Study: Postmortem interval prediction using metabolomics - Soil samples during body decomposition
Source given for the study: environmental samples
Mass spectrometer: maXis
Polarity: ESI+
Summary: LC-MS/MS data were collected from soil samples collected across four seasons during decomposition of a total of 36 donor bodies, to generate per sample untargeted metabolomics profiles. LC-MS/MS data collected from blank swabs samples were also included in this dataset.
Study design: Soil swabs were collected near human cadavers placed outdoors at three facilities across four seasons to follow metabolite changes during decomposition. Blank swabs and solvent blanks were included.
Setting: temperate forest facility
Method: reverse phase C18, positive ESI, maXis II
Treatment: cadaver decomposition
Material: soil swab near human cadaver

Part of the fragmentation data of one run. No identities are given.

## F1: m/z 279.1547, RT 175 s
{"masses": [117.0719,127.0279,133.0668,170.1242,171.0804,181.0744,189.1133,201.1327,211.0770,225.0921,237.0921,245.1294,246.0101,279.1540],
 "heights": [7,7,6,5,6,6,7,5,8,15,13,10,6,100]}

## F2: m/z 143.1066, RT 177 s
{"masses": [83.0828,85.0620,97.1032,101.0960,102.0984,105.0349,107.0879,111.0661,111.0869,116.0065,124.0925,125.0896,125.1295,143.1046],
 "heights": [8,4,7,74,14,8,9,5,3,2,2,19,4,100]}

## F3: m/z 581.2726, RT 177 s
{"masses": [265.1255,267.0764,267.1562,268.1592,269.1678,337.1044,337.1739,338.1078],
 "heights": [2,1,100,12,2,10,1,3]}

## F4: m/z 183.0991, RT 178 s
{"masses": [76.0643,91.0555,95.0846,111.0749,123.0653,123.1135,125.0814,138.0854,141.0993,155.0719,165.0866,165.1247,167.0570,183.0995],
 "heights": [4,4,14,4,6,13,3,4,4,4,5,11,4,100]}

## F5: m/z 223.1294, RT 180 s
{"masses": [97.0567,125.0918,131.0010,139.0755,159.9763,173.1593,189.1247,190.0271,205.0701,207.1390,209.0518,215.0608,223.1293],
 "heights": [2,1,2,1,1,1,1,1,1,4,1,1,100]}

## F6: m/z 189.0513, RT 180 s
{"masses": [105.0256,110.1000,128.1210,170.1071,171.1038,172.1474,184.0184],
 "heights": [93,44,85,100,87,98,93]}

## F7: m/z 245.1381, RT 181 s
{"masses": [100.9625,122.1032,125.1045,139.1010,179.1003,189.1092,190.0864,203.0346,208.1543,209.1058,227.1046,227.1295,235.0974,245.1373],
 "heights": [10,10,10,9,8,18,8,10,9,8,16,20,10,100]}

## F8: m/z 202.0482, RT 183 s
{"masses": [87.0331,89.0605,97.0591,110.1105,115.0791,133.0798,134.9200,141.0871,165.1302,175.1508,183.1385,184.1487,190.0695,202.0485],
 "heights": [9,8,8,13,13,9,10,10,12,8,3,12,6,100]}

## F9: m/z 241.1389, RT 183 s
{"masses": [97.0689,107.0901,113.0884,121.1073,123.0827,156.0601,163.0764,164.0722,181.0517,195.1314,207.1352,223.1377,225.1476,231.1145],
 "heights": [74,67,51,53,80,53,53,60,75,54,100,87,98,82]}

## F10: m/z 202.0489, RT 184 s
{"masses": [95.0845,99.0828,109.1021,141.0791,141.1310,165.1113,167.1144,199.1014,202.0476],
 "heights": [13,19,23,3,9,7,4,10,100]}

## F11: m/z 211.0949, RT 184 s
{"masses": [105.0181,105.0350,123.0409,125.0608,146.1137,148.9881,149.0573,150.0629,150.1016,181.0576,192.1026,193.1016,194.1298,211.0936],
 "heights": [1,6,1,1,1,2,11,2,2,1,2,1,2,100]}

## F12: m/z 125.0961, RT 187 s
{"masses": [83.0833,107.0693,107.0868,115.9739,120.9758,125.0982],
 "heights": [18,21,16,9,7,100]}

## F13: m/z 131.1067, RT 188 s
{"masses": [86.0225,95.0683,95.0883,131.1080],
 "heights": [15,14,58,100]}

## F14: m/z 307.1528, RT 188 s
{"masses": [107.0382,113.1338,135.0734,163.0705,168.1064,201.1496,222.1289,245.1566,273.1902,283.0320,305.1360,305.1698,305.2454,307.1495],
 "heights": [4,4,5,4,4,3,5,4,3,4,9,6,4,100]}

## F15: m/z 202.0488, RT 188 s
{"masses": [87.0360,103.0691,105.0319,125.0820,137.1354,141.0647,143.1110,166.1290,174.0557,181.1208,183.1312,185.0586,185.1216,202.0462],
 "heights": [6,6,8,6,4,7,6,7,7,8,7,6,14,100]}

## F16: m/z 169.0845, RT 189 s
{"masses": [95.0876,99.0070,109.0320,109.0838,123.0850,125.0967,127.0327,133.0666,135.0840,151.0809,169.0814],
 "heights": [27,14,100,3,12,34,10,12,13,34,74]}

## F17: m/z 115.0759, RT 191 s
{"masses": [97.0579,105.9194,115.0741],
 "heights": [28,20,100]}

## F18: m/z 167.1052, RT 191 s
{"masses": [105.0356,111.0806,120.0511,125.9859,139.0790,149.0596,151.1017,162.0074,167.1090],
 "heights": [37,4,15,13,17,7,18,11,100]}

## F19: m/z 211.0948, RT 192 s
{"masses": [95.0830,104.9994,109.1056,149.0620,153.0935,155.0426,164.1036,169.1193,175.0969,192.1171,193.1237,193.1763,194.1977,211.0926],
 "heights": [10,11,10,58,13,10,10,13,14,20,20,10,10,100]}

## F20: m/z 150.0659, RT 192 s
{"masses": [105.0324,109.0590,109.1048,123.1179,150.0660],
 "heights": [70,24,28,100,75]}

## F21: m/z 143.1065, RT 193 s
{"masses": [96.0955,97.1070,99.0781,107.0881,113.0551,122.8519,125.1006,126.0979,131.9548,143.1087],
 "heights": [5,9,6,11,3,6,23,15,7,100]}

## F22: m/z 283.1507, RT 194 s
{"masses": [125.1054,138.0892,139.1151,143.1024,163.1062,166.0528,178.0989,223.1279,247.1971,247.2395,261.0467,265.1355,265.2507,283.1535],
 "heights": [7,9,15,15,6,9,8,10,7,12,10,10,9,100]}

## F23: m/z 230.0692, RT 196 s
{"masses": [105.0325,106.0417,149.0574,150.0575,160.9652,160.9898,178.9946,197.0074,207.0510,211.0863,212.1004,215.0257,225.0624,230.0715],
 "heights": [100,24,29,27,6,18,13,38,11,8,36,62,10,61]}

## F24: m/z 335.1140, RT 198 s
{"masses": [105.0322,150.0640,160.9946,161.9866,163.0293,178.9958,197.0106,207.0609,215.0276,225.0647,230.0690,249.0416,267.0530,285.0663],
 "heights": [45,12,22,15,14,14,26,34,22,25,100,14,61,79]}

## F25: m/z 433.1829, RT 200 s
{"masses": [199.0684,208.0940,212.0795,223.0928,223.1288,225.1489,231.1254,233.0343,233.0771,234.0795,265.0338,270.9936,279.1532,380.2495],
 "heights": [4,3,4,5,14,5,4,6,100,13,4,3,4,4]}

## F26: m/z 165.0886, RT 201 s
{"masses": [91.0543,95.0398,105.0348,105.0650,113.9675,119.0816,123.0824,125.0944,147.0653,163.0318,165.0887],
 "heights": [4,5,14,5,1,6,10,5,5,1,100]}

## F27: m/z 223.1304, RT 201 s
{"masses": [83.0214,103.0429,105.0339,147.0837,149.1265,153.0955,165.0902,172.0738,179.1014,197.0844,205.0800,205.1058,207.1311,223.1283],
 "heights": [5,5,8,5,4,7,4,7,4,6,5,4,7,100]}

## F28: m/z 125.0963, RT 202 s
{"masses": [79.0480,97.0812,97.1021,107.0800,125.0942],
 "heights": [15,17,15,22,100]}

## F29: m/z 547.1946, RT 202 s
{"masses": [233.0739,233.9977,267.1231,291.1434,335.1453,335.1824,336.1936,336.9972,337.1033,338.0134,338.1076,339.0986,367.1326,403.1393],
 "heights": [12,2,2,2,4,2,3,2,100,2,24,3,2,2]}

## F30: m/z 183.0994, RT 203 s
{"masses": [105.0346,109.0492,123.0485,123.0763,137.0988,139.1146,155.1003,159.9279,164.0836,165.0599,165.0978,165.1300,178.9365,183.1013],
 "heights": [12,7,7,9,14,8,7,8,29,7,15,7,7,100]}

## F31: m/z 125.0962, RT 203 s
{"masses": [84.9439,125.0945],
 "heights": [17,100]}

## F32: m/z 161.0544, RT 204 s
{"masses": [97.1004,115.9980,142.1290,143.1018,154.9889,161.0535],
 "heights": [8,8,12,27,8,100]}

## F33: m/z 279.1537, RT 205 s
{"masses": [161.0623,177.1634,181.0068,193.1645,211.0543,211.0716,220.9159,225.0874,237.0893,239.0956,255.0380,277.0615,277.1075,279.1498],
 "heights": [6,6,6,12,10,18,7,8,24,9,6,7,36,100]}

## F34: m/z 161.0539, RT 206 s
{"masses": [97.9863,105.0363,115.0129,118.0916,133.0742,137.0378,161.0543],
 "heights": [9,23,10,5,3,12,100]}

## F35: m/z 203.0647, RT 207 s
{"masses": [115.0790,117.0757,117.0930,126.9401,132.1040,142.1576,142.1873,161.0647,167.1026,175.0734,179.0062,192.9684,203.0641],
 "heights": [21,10,66,32,25,21,27,21,16,29,27,37,100]}

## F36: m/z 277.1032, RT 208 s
{"masses": [99.0731,119.0935,125.0678,149.0614,161.0392,161.0587,163.1179,177.0199,181.1123,207.1031,217.0889,241.1186,275.1309,277.1045],
 "heights": [14,16,13,14,20,20,12,16,14,16,18,12,14,100]}

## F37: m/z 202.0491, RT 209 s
{"masses": [93.0711,95.0899,113.0832,139.1188,151.0799,167.1097,173.0412,177.9554,178.9498,183.0952,183.1337,186.0556,189.0162,202.0467],
 "heights": [10,10,9,10,12,12,13,11,12,14,9,10,10,100]}

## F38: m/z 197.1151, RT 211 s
{"masses": [82.0745,85.0287,99.0079,99.0481,107.0503,113.9600,135.0978,155.1109,160.1233,171.1086,181.1201,186.7764,191.0507,197.1152],
 "heights": [8,11,6,20,11,7,7,8,8,9,7,11,17,100]}

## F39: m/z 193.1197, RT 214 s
{"masses": [107.0830,144.0907,148.1226,167.0168,171.0344,175.1129,177.1345,185.1071,189.0311,193.1214],
 "heights": [5,6,4,4,5,4,5,6,1,100]}

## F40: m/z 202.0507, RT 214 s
{"masses": [95.0909,105.0260,113.1012,139.0987,141.0582,141.0954,161.0943,165.0038,173.0519,183.1390,202.0507],
 "heights": [16,11,7,11,12,11,7,11,10,9,100]}

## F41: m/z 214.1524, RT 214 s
{"masses": [96.0892,99.0477,108.0807,117.0923,137.0912,159.1018,169.0881,177.1293,181.1279,195.1382,197.0177,197.0694,199.1408,209.0675],
 "heights": [33,54,27,37,27,23,26,100,24,93,22,25,23,51]}

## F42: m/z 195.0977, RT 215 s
{"masses": [95.0801,103.9646,107.0848,109.0479,149.1346,153.0399,154.0877,165.0710,173.0188,177.1258,177.1629,179.1673,191.0558,195.0961],
 "heights": [9,9,20,12,9,11,20,10,11,12,12,12,11,100]}

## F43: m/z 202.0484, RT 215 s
{"masses": [87.0246,95.0599,95.0842,105.0311,117.0583,121.1037,123.1241,173.0356,181.0347,183.0965,183.1351,193.0113,200.0663,202.0487],
 "heights": [15,12,29,12,15,13,12,12,12,17,18,18,15,100]}

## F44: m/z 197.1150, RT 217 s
{"masses": [95.0807,101.0538,109.0606,111.0431,111.0830,121.0983,123.0483,141.0043,141.0900,174.9942,179.0620,191.0644],
 "heights": [67,40,67,100,50,37,44,49,50,50,54,41]}

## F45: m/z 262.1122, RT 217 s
{"masses": [95.0424,185.0853,193.0533,193.0784,205.0887,217.0834,219.0726,227.1524,235.0845,237.1010,251.0864,260.1312,260.1904,262.1085],
 "heights": [76,64,82,56,68,100,72,86,56,67,61,74,73,84]}

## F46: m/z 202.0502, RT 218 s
{"masses": [80.0891,95.0809,109.1063,115.1050,137.1382,155.0402,165.0848,165.1196,179.0770,185.0793,192.0584,197.0753,199.0531,202.0483],
 "heights": [6,4,4,7,5,5,6,7,5,7,5,15,8,100]}

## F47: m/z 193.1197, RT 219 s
{"masses": [99.0478,105.0367,133.0860,148.0681,183.0699,193.1188],
 "heights": [4,3,3,3,2,100]}

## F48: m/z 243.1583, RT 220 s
{"masses": [99.0446,107.0887,109.0675,123.1157,133.0919,139.1158,167.1077,173.1306,191.1445,192.1529,193.1250,209.1507,227.1264,243.1552],
 "heights": [97,17,21,13,15,13,14,51,100,12,16,97,33,24]}

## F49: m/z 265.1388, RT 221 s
{"masses": [109.0628,125.0929,151.1156,157.0911,179.0677,187.1607,191.0872,191.1107,192.1492,207.0985,217.1026,235.0204,247.0961,265.1396],
 "heights": [10,7,9,8,14,14,8,8,8,10,8,8,10,100]}

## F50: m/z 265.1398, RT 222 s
{"masses": [99.0472,123.0780,127.1167,129.0952,130.0119,155.0808,165.1845,169.0935,179.0720,205.1405,220.9032,231.1386,247.0138,263.1340],
 "heights": [40,34,51,46,40,33,36,37,100,30,42,31,34,48]}

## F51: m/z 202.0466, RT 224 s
{"masses": [83.0881,96.0873,107.0907,138.1385,167.0544,172.1048,172.9995,174.0478,179.0025,183.1005,185.1115,202.0481],
 "heights": [9,10,11,7,6,7,7,6,6,14,11,100]}

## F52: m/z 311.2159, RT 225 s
{"masses": [101.0267,149.0603,151.1048,183.1004,189.1304,195.1227,209.0661,209.1174,211.1685,275.1695,275.2066,293.2023,295.1966,309.2072],
 "heights": [36,44,38,47,44,43,33,37,89,100,45,58,100,35]}

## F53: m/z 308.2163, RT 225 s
{"masses": [135.0733,153.0910,173.0395,175.1578,177.0968,181.0442,183.1409,246.0501,262.2096,277.1401,289.0844,290.1570,290.2108,308.2206],
 "heights": [19,15,15,20,15,19,18,15,20,26,19,17,21,100]}

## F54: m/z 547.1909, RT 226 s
{"masses": [151.1116,161.0504,202.1248,233.0708,257.1693,305.1004,334.1690,335.1779,336.1771,337.0182,337.1019,338.1123,365.1303,545.2936],
 "heights": [3,3,3,12,3,3,3,7,7,3,100,15,4,3]}

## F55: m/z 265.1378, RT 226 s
{"masses": [99.0778,105.0233,125.1006,145.0824,173.0624,177.1212,185.1164,191.0619,231.1291,235.0885,247.1109,247.2430,249.1950,265.1418],
 "heights": [9,6,11,6,9,7,7,6,7,7,8,6,8,100]}

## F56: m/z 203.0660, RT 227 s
{"masses": [116.9665,133.0993,143.1078,156.0410,157.0414,163.0781,168.0342,170.9937,175.0777],
 "heights": [67,96,83,65,31,97,27,44,100]}

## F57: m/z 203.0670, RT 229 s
{"masses": [87.0255,97.0988,101.0586,109.0309,116.0795,163.0426,165.0950,168.1025,169.1229,175.1300,182.0562,187.0635,192.0890],
 "heights": [90,88,69,79,100,60,76,98,69,71,83,91,74]}

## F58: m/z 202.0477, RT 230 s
{"masses": [96.0854,107.0820,109.0306,115.0743,121.0978,123.0816,143.0366,143.1044,161.0546,183.1344,185.1239,188.0195,191.0661,202.0507],
 "heights": [14,4,8,16,5,9,7,8,7,21,6,7,9,100]}

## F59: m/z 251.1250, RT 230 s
{"masses": [90.9818,125.0971,149.0991,193.0905,212.0235,215.1144,222.0337,230.0494,230.9965,235.1676,245.0337,248.0131,248.0671,251.1275],
 "heights": [10,14,9,10,10,9,9,10,12,19,10,10,18,100]}

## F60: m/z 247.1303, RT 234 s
{"masses": [95.0749,97.0298,115.0812,117.0307,123.1140,127.1055,143.0977,155.1047,170.1138,204.0410,207.0736,211.1671,243.0626,247.1301],
 "heights": [4,4,6,6,3,4,3,4,4,3,3,12,4,100]}

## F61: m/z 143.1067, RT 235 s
{"masses": [83.0846,97.1021,97.9928,107.0836,116.9147,125.0544,125.0973,126.1013,143.1046],
 "heights": [10,31,10,18,8,9,48,9,100]}

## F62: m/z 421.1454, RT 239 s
{"masses": [109.1059,180.9962,183.0961,217.0869,226.0768,229.1438,261.0388,261.1059,305.1416,334.0905,419.1529,419.2034,419.2461,421.1471],
 "heights": [5,5,7,4,4,6,4,20,4,4,5,10,20,100]}

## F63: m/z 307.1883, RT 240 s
{"masses": [172.1332,179.0368,183.1136,205.1250,214.1118,222.1158,227.0945,235.1377,240.0815,273.1729,279.1642,289.1717,305.1263,305.1646],
 "heights": [65,73,54,52,55,57,56,58,56,61,53,100,57,53]}

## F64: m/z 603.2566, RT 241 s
{"masses": [163.0356,261.0054,261.0515,261.1062,262.1067,263.1018,325.1077,337.0948,365.0570,365.1350,366.1342,367.1578,367.2012,447.1733],
 "heights": [1,1,2,32,3,2,2,2,4,100,23,2,3,2]}

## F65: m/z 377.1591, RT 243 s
{"masses": [105.0317,130.0382,149.0143,160.9899,175.1069,215.0226,249.1101,258.1044,260.0957,285.0692,295.0824,296.0828,313.0918,375.1696],
 "heights": [79,23,22,44,29,51,45,100,29,26,35,33,88,24]}

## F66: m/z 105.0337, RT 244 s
{"masses": [105.0334,105.0735,105.0985],
 "heights": [100,11,2]}

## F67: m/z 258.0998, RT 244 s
{"masses": [105.0339,118.0905,160.9901,163.0755,164.0802,191.0529,197.0117,215.0262,227.1270,239.1305,240.1055,241.1429,255.0572,258.0972],
 "heights": [93,21,47,100,90,25,46,39,64,29,30,57,20,31]}

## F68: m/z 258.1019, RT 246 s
{"masses": [105.0314,117.0878,118.0961,133.0156,160.9939,163.0761,164.0792,179.0013,191.0592,197.0114,207.0466,215.0229,240.1326,241.1351],
 "heights": [32,16,31,10,38,100,89,22,12,43,12,84,32,13]}

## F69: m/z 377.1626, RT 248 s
{"masses": [149.0633,155.0700,167.1417,191.0631,197.0159,233.0726,258.1048,273.1167,295.0661,303.1380,313.0993,314.1078,375.0881,375.1711],
 "heights": [25,30,20,38,43,20,100,20,22,23,36,24,25,25]}

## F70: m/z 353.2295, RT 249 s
{"masses": [104.1092,172.1782,183.0977,231.1000,247.1268,254.0915,291.1156,295.1061,325.1503,333.1592,335.2456,351.1396,351.2064,353.2291],
 "heights": [1,1,2,2,2,1,1,2,2,2,1,2,11,100]}

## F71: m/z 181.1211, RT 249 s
{"masses": [93.0620,95.0897,98.9504,105.0331,115.0096,123.0808,135.1081,141.9634,157.9893,163.1128,163.1500,177.9826,178.9945,181.1211],
 "heights": [5,8,5,8,3,9,7,4,5,12,4,4,4,100]}

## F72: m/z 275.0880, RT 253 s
{"masses": [125.0921,147.0895,155.0848,157.0831,161.0830,177.1245,186.0816,221.1725,229.0930,239.1630,247.1029,255.1536,273.1850,275.0873],
 "heights": [8,8,11,14,11,8,7,8,10,9,8,7,9,100]}

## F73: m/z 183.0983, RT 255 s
{"masses": [109.1015,113.9703,114.0272,123.0703,125.0980,141.9343,153.0984,154.1188,155.1281,159.9402,165.0881,167.0862,181.0179,183.0988],
 "heights": [6,2,2,7,12,5,4,4,4,4,7,5,6,100]}

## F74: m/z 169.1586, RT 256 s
{"masses": [81.0728,85.0658,95.0644,95.0829,99.0777,113.9586,124.9267,125.0882,127.0790,139.1131,151.1402,153.1255,167.1028],
 "heights": [86,46,85,46,49,65,47,58,68,61,100,30,64]}

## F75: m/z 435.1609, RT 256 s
{"masses": [171.1008,189.1068,190.1143,227.1261,235.1369,245.1375,246.1390,280.1126,377.1636,397.2156,415.2264,416.2323,433.2252,435.1646],
 "heights": [12,18,8,34,13,100,11,8,8,18,25,8,27,58]}

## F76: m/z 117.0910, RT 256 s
{"masses": [89.0613,117.0897],
 "heights": [15,100]}

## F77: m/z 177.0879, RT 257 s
{"masses": [109.0994,177.0880],
 "heights": [2,100]}

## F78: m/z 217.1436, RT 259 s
{"masses": [95.0846,139.1145,156.1102,159.0804,177.0448,177.0871,178.0925,183.0987,191.0362,193.0839,194.0916,195.0874,203.1272,217.1414],
 "heights": [5,8,5,6,6,100,7,5,6,4,5,11,6,41]}

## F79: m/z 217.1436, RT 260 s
{"masses": [105.0209,109.1014,135.1153,137.0145,137.0459,156.0840,160.9901,177.0886,178.0693,178.0927,181.0723,183.1451,195.0844,197.0156],
 "heights": [8,7,6,9,8,8,7,100,12,12,5,7,19,8]}

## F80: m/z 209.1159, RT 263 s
{"masses": [105.0363,107.0898,125.1003,126.1050,127.0735,129.0497,137.0625,149.0621,160.9935,173.1248,188.0745,191.1696,192.0762,193.1128],
 "heights": [40,28,17,7,14,17,17,100,25,14,28,15,11,12]}

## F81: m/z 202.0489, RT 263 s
{"masses": [75.0377,109.0878,113.9651,127.1160,129.0695,134.9888,137.1307,177.9617,183.1215,189.1020,189.1208,202.0487],
 "heights": [9,8,8,8,7,8,10,7,10,15,12,100]}

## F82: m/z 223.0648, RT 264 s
{"masses": [115.0777,121.1024,135.0875,164.0545,180.9734,183.0985,187.1505,189.1248,191.0045,192.0047,206.9162,207.0275,209.0146,223.0633],
 "heights": [3,3,4,4,3,3,2,4,3,3,2,16,9,100]}

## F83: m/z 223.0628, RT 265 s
{"masses": [105.0300,124.9739,139.0401,165.9932,190.9998,205.0964,207.0088,207.0335,209.0075,209.0462,210.0105,217.0688,220.1370,223.0642],
 "heights": [3,3,3,3,8,3,4,21,11,4,3,3,3,100]}

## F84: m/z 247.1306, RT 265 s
{"masses": [115.1124,120.0795,124.0833,125.0947,149.0898,191.0628,197.1103,204.0287,211.1559,213.1362,230.1285,243.0612,247.1276],
 "heights": [3,1,2,2,3,2,2,2,3,3,3,2,100]}

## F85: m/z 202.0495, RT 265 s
{"masses": [87.0314,114.9078,125.1027,135.1209,157.0816,175.0585,183.0969,183.1593,202.0481],
 "heights": [12,8,26,15,11,10,6,12,100]}

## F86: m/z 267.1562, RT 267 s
{"masses": [107.0890,109.0908,181.0326,199.1528,206.0510,217.0611,225.0615,235.0854,240.0781,248.2018,249.1559,249.2154,263.0738,267.1535],
 "heights": [6,9,9,4,5,6,6,7,5,6,20,11,4,100]}

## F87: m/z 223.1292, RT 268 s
{"masses": [99.0303,127.8894,139.1048,153.1402,190.0557,190.9979,192.0026,196.0859,205.1039,207.1197,207.1430,208.0376,220.0832,223.1285],
 "heights": [4,3,3,5,5,4,3,4,4,4,3,5,4,100]}

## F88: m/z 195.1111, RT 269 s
{"masses": [82.9890,95.0812,101.0476,105.0350,106.0342,139.0503,140.0566,148.9957,149.0613,150.0732,153.0174,164.0145,177.1617,189.0417],
 "heights": [85,12,14,100,13,26,16,12,61,16,12,13,35,22]}

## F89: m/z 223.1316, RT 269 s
{"masses": [77.0687,87.0495,139.1104,156.0621,161.0974,180.1051,181.0365,181.1089,187.0234,191.0226,195.0023,205.1143,207.1415,223.1310],
 "heights": [4,5,10,5,6,4,6,7,5,4,5,8,12,100]}

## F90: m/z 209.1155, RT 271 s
{"masses": [105.0341,107.0707,135.1210,137.1028,148.1223,149.0091,149.0550,163.0486,172.1124,177.0367,190.1105,191.1083,191.1459,209.1154],
 "heights": [13,5,4,4,4,4,19,5,6,4,5,6,8,100]}

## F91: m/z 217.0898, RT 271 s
{"masses": [105.0320,141.0935,171.0289,177.0610,177.0989,178.0885,181.1621,182.0967,183.0835,195.0998,197.0114,201.1126,215.0264,217.0883],
 "heights": [24,8,5,8,11,7,5,11,7,6,6,10,4,100]}
